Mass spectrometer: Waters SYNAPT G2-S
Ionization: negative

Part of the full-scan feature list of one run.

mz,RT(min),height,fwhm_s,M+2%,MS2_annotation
427.004,1.04,8.2e3,17,-,
354.929,1.04,2.1e3,17,-,
151.026,1.04,1.5e3,17,-,
128.035,1.10,4.6e3,15,-,
387.013,1.10,3.4e3,12,-,
160.061,1.10,1.8e3,23,-,
248.967,1.10,1.7e3,20,-,
315.068,1.10,1.6e3,15,-,
343.023,1.10,1.4e3,24,-,
222.990,1.18,6.4e4,16,-,
165.041,1.18,1.5e4,20,-,C6H5N4O2-
189.039,1.18,1.3e4,13,-,
240.049,1.18,4.1e3,16,-,
342.040,1.18,3.5e3,16,-,
342.938,1.18,1.9e3,16,-,
249.005,1.18,1.9e3,16,-,
209.056,1.18,1.6e3,25,-,
359.094,1.18,1.5e3,16,-,
159.066,1.18,1.4e3,37,-,
260.021,1.24,6.2e4,16,-,C9H10NO6S-
227.996,1.24,4.0e4,21,5,C8H6NO5S-
282.003,1.24,1.8e4,16,-,
221.065,1.24,8.8e3,13,-,
263.021,1.24,7.2e3,16,-,
214.016,1.24,4.7e3,16,-,
147.030,1.24,3.8e3,16,-,
117.019,1.24,3.6e3,16,-,
148.040,1.24,3.1e3,21,-,
190.965,1.24,2.5e3,16,-,
180.066,1.24,2.1e3,13,-,
220.975,1.24,1.8e3,16,-,
289.053,1.24,1.6e3,16,-,
418.103,1.24,1.4e3,12,-,
192.980,1.32,1.7e4,16,-,
197.067,1.32,7.8e3,21,-,
225.061,1.32,7.0e3,16,-,
176.979,1.32,6.1e3,16,-,
365.131,1.32,3.9e3,25,-,
188.985,1.38,3.4e3,16,-,
328.041,1.38,3.2e3,12,-,
205.034,1.38,2.8e3,16,-,
216.032,1.38,2.3e3,16,-,
188.001,1.46,1.9e4,15,3,C6H6NO4S-
324.069,1.46,1.6e4,15,-,
232.027,1.46,9.9e3,15,-,
167.034,1.46,3.2e3,15,-,
234.000,1.46,2.7e3,20,-,
161.045,1.46,2.2e3,20,-,
280.025,1.46,1.7e3,15,-,
392.055,1.46,1.4e3,15,-,
182.045,1.51,1.4e4,25,-,
180.052,1.51,9.9e3,16,-,
138.055,1.51,9.5e3,16,-,
142.050,1.51,6.3e3,16,-,
144.066,1.51,5.1e3,16,-,
163.060,1.51,2.5e3,20,-,
202.017,1.51,2.2e3,20,-,
301.053,1.51,2.1e3,33,-,
319.063,1.57,3.2e4,15,-,
230.047,1.57,1.2e4,15,-,
215.102,1.57,1.1e4,15,-,
204.980,1.57,8.5e3,20,-,
341.044,1.57,4.3e3,15,-,
181.035,1.65,1.2e5,13,-,
383.113,1.65,1.6e4,16,-,
138.030,1.65,7.9e3,13,-,
219.076,1.65,3.2e3,16,-,
298.039,1.65,1.8e3,20,-,
143.035,1.65,1.5e3,20,-,
165.041,1.79,1.4e5,12,-,
197.067,1.79,1.8e4,16,-,
197.044,1.79,9.0e3,25,-,
382.094,1.79,6.6e3,21,-,
264.052,1.79,6.2e3,21,-,
315.068,1.79,4.9e3,17,-,
355.084,1.79,4.0e3,17,-,
141.019,1.79,3.2e3,17,-,
317.047,1.79,1.8e3,17,-,
385.073,1.79,1.6e3,28,-,
233.011,1.85,4.6e4,20,-,C8H9O6S-
295.981,1.85,7.3e3,12,-,
301.053,1.85,6.8e3,17,-,
243.990,1.85,6.5e3,13,-,
245.112,1.85,4.9e3,20,-,
173.081,1.85,2.3e3,20,-,
206.996,1.93,5.2e5,20,-,C6H7O6S-
227.996,1.93,9.5e4,20,4,
168.030,1.93,9.3e4,12,-,
274.000,1.93,7.2e4,12,-,
393.098,1.93,3.6e4,15,-,
279.096,1.93,3.1e4,15,-,
278.068,1.93,2.5e4,12,-,
377.140,1.93,1.8e4,20,-,
357.078,1.93,1.6e4,15,-,
148.040,1.93,1.0e4,15,-,
232.974,1.93,9.2e3,15,-,
220.974,1.93,6.2e3,20,-,
161.045,1.93,5.3e3,12,-,
249.005,1.93,4.8e3,15,-,
145.062,1.93,4.7e3,12,-,
153.019,1.93,4.1e3,20,-,
131.035,1.93,4.1e3,32,-,
365.104,1.93,4.0e3,12,-,
153.055,1.93,3.1e3,29,-,
379.059,1.93,2.6e3,17,-,
354.077,1.93,1.7e3,12,-,
391.118,1.93,1.6e3,20,-,
370.073,1.99,8.1e5,17,-,
195.051,1.99,1.5e5,20,-,
246.990,1.99,1.1e5,17,-,
324.069,1.99,1.0e5,17,-,
204.980,1.99,5.0e4,12,-,
218.995,1.99,4.3e4,33,-,C7H7O6S-
167.034,1.99,3.3e4,17,-,
343.063,1.99,2.2e4,17,-,
175.024,1.99,2.0e4,62,-,
113.024,1.99,1.9e4,46,-,
125.024,1.99,1.8e4,17,-,
193.035,1.99,6.1e3,17,-,
108.021,1.99,3.6e3,37,-,
343.099,1.99,3.4e3,25,-,
277.036,1.99,3.0e3,32,-,
305.075,1.99,2.7e3,12,-,
258.006,1.99,2.7e3,20,-,
286.035,1.99,2.3e3,20,-,
365.044,1.99,1.8e3,53,-,
389.103,1.99,1.7e3,29,-,
246.006,1.99,1.6e3,32,-,
233.101,1.99,1.4e3,25,-,
415.081,1.99,1.4e3,15,-,
194.045,2.05,2.3e5,12,-,C9H8NO4-
137.024,2.05,1.3e5,16,-,
375.125,2.05,1.2e5,16,-,
150.056,2.05,7.3e4,12,-,
230.995,2.05,6.6e4,17,-,
361.146,2.05,5.8e4,29,-,
258.990,2.05,1.9e4,16,-,
111.009,2.05,1.8e4,16,-,
151.040,2.05,1.2e4,16,-,
363.160,2.05,1.0e4,29,-,
413.102,2.05,6.6e3,16,-,
543.125,2.05,6.0e3,20,-,
227.102,2.05,4.5e3,12,-,
291.015,2.05,4.4e3,16,-,
165.019,2.05,4.4e3,24,-,
427.118,2.05,3.6e3,34,-,
162.022,2.05,3.5e3,34,-,
145.050,2.05,3.1e3,25,-,
429.097,2.05,2.4e3,20,-,
292.083,2.05,2.3e3,29,-,
187.060,2.05,1.8e3,24,-,
188.986,2.13,1.7e6,20,-,C6H5O5S-
109.030,2.13,2.3e5,17,-,
303.015,2.13,1.2e5,17,-,
121.029,2.13,1.0e5,29,-,
313.053,2.13,6.2e4,13,-,
181.050,2.13,2.6e4,13,-,
305.030,2.13,9.8e3,17,-,
331.097,2.13,6.9e3,25,-,
157.050,2.13,4.8e3,20,-,
217.016,2.13,4.1e3,20,-,
137.060,2.13,4.0e3,17,-,
379.155,2.13,3.4e3,37,-,
179.034,2.13,3.1e3,49,-,
387.123,2.13,1.9e3,32,-,
261.005,2.19,2.0e5,17,4,
273.005,2.19,3.3e4,17,-,C10H9O7S-
247.026,2.19,2.4e4,17,-,
304.083,2.19,1.3e4,17,-,
199.096,2.19,1.1e4,24,-,
193.050,2.19,9.7e3,17,-,
163.039,2.19,7.8e3,29,-,
211.060,2.19,6.8e3,24,-,
317.030,2.19,4.9e3,12,-,
341.084,2.19,4.5e3,25,-,
417.170,2.19,4.0e3,32,-,
293.121,2.19,3.9e3,20,-,
401.139,2.19,3.8e3,32,-,
303.141,2.19,3.7e3,17,-,
415.118,2.19,3.4e3,24,-,
385.108,2.19,3.1e3,22,-,
405.171,2.19,2.1e3,12,-,
381.077,2.19,2.1e3,32,-,
455.111,2.19,1.4e3,20,-,
172.991,2.27,3.0e5,22,-,
347.167,2.27,1.1e5,37,-,
369.078,2.27,5.0e4,17,-,
359.130,2.27,1.4e4,20,-,
369.024,2.27,1.1e4,20,-,
153.019,2.27,9.0e3,20,-,
415.154,2.27,8.7e3,22,-,
288.999,2.27,7.1e3,17,-,
215.091,2.27,6.9e3,20,-,
160.040,2.27,6.8e3,29,-,
259.116,2.27,5.3e3,17,-,
405.206,2.27,4.2e3,20,-,
220.061,2.27,3.3e3,24,-,
445.200,2.27,2.9e3,50,-,
209.044,2.27,2.8e3,25,-,
439.118,2.27,2.6e3,42,-,
